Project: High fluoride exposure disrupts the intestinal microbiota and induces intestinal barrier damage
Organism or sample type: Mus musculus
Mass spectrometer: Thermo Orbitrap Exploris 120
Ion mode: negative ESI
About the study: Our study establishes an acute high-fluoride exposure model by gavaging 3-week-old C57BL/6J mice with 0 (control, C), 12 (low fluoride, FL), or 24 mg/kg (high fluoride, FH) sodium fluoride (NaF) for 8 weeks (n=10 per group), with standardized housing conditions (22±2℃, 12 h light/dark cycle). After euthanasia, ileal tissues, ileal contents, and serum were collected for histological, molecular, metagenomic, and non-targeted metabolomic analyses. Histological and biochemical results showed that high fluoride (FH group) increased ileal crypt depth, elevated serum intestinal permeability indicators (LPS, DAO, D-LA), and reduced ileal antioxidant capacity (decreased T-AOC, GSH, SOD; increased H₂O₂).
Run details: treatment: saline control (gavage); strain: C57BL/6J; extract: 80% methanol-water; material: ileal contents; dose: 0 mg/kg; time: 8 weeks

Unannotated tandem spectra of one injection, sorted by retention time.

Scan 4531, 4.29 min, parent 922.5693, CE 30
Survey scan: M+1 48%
498.2882 9
499.2897 6
514.2828 100
515.2858 70
516.2840 5

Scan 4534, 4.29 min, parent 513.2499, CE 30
56.9194 37
57.0312 100
404.3885 25

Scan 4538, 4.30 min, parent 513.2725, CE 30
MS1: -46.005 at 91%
56.9196 1
57.0312 2
235.2201 1
235.2526 1
496.2844 1
513.2652 100

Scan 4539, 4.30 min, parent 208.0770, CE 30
79.9572 3
96.9599 70
208.0770 100

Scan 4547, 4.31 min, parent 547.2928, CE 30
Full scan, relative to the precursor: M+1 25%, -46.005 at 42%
505.3654 1
547.2928 100

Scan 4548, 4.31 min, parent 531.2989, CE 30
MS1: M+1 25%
59.0302 1
59.0343 4
297.1176 1
298.1168 1
531.2979 100

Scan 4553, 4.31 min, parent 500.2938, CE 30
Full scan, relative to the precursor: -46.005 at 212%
80.9649 1
297.1179 2
462.2885 1
464.3001 2
500.2891 100

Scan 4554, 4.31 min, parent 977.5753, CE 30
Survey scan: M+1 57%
514.2822 100
515.2858 4

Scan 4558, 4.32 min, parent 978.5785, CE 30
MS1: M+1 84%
514.2827 100
515.2855 61
516.2844 4

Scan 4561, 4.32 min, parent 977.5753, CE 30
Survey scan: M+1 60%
514.2828 100
515.2856 68
516.2839 44

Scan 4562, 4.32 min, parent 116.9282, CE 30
73.0294 4
99.0088 1
99.9255 2
116.9283 100

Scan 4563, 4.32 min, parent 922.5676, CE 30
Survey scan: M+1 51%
498.2869 20
514.2830 100
515.2863 23
516.2856 5
521.3217 5

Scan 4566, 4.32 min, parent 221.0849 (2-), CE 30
96.9599 41
221.0848 100
345.2096 28
346.2129 5

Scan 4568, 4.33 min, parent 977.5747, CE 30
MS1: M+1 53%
514.2831 100
515.2862 92
516.2847 61

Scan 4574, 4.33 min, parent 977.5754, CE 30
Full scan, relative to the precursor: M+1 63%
514.2830 100
515.2860 100
516.2845 67

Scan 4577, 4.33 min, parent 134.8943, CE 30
134.8670 5
134.8943 100
134.9218 1
135.0308 1

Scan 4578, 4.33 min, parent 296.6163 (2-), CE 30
96.9599 39
253.1806 5
296.6163 81
298.1173 100
496.2735 13
497.2763 33
498.2714 7

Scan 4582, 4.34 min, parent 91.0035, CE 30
44.9981 100

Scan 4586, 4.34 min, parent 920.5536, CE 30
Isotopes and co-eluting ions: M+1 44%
496.2725 12
498.2874 13
514.2831 100
515.2858 11

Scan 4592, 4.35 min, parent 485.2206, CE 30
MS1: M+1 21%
53.9143 4
96.9600 3
439.2690 6
441.3004 1
485.2186 100

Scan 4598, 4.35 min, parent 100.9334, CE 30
57.0344 1
59.0138 1
73.0294 3
100.9333 100

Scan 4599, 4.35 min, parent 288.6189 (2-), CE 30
79.9569 1
80.9650 1
96.9598 2
125.8726 1
288.6187 100
480.2754 2
481.2790 1

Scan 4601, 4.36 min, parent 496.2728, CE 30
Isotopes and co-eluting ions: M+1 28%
496.0807 1
496.1194 1
496.2718 100
496.4637 1

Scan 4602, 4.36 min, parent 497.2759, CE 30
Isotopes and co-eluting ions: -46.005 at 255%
389.2323 1
497.2741 100

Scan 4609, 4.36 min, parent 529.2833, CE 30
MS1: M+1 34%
96.9600 1
297.1181 3
483.3329 1
529.2823 100

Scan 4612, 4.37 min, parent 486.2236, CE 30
53.9143 1
54.0221 1
54.0258 4
61.9882 1
96.9599 4
125.8729 1
486.2224 100

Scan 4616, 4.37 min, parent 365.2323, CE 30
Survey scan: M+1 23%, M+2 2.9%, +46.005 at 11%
365.1117 1
365.1350 1
365.2315 100
365.3529 1

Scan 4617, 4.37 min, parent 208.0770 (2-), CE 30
79.9572 2
96.9599 35
168.0151 2
208.0771 100
319.1938 23
320.1972 4

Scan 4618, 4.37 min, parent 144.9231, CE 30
100.9334 100

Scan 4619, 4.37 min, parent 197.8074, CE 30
160.8418 23
162.8388 65
197.8077 100
